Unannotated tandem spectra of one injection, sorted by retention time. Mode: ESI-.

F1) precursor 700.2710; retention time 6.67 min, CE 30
-----
700.2830	1000,
700.3936	246,
700.3329	153,
700.2424	41
-----

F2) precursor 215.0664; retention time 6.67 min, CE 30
-----
126.0637	1000
-----

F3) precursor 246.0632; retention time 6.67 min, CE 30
-----
116.0901	1000
-----

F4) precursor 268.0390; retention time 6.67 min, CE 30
-----
58.0303	1000,
167.0300	848
-----

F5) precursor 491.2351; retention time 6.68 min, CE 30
-----
186.0390	1000,
231.1007	317,
230.0742	59
-----

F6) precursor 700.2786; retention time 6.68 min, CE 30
-----
700.2945	1000,
700.2720	639,
700.2489	322
-----

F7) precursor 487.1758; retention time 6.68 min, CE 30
-----
145.0625	1000,
322.9631	678,
443.2696	635,
89.0238	534,
221.0641	337,
119.0345	329,
109.0420	158
-----

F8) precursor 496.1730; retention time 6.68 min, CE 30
-----
154.0627	1000,
61.9900	49
-----

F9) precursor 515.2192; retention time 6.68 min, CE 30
-----
515.2213	1000,
369.1473	168,
497.2192	159,
241.0927	74,
145.0603	72,
498.1815	71,
471.2880	69,
498.2132	53,
480.2086	52,
340.1661	44,
352.1378	30,
127.0504	18
-----

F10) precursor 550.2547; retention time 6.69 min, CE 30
-----
550.2458	1000,
550.2736	652
-----

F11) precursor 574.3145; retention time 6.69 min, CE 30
-----
530.2744	1000,
530.2981	500,
486.2632	287
-----

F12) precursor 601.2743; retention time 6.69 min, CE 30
-----
557.2394	1000,
583.2797	910,
601.2685	231,
145.0952	113
-----

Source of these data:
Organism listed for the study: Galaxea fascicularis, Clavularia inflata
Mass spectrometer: ABI Sciex 6600 TripleTOF
Material: whole coral holobiont
Time: 72 h
Method: HILIC, negative mode
Treatment: heat stress (33 °C)
Sample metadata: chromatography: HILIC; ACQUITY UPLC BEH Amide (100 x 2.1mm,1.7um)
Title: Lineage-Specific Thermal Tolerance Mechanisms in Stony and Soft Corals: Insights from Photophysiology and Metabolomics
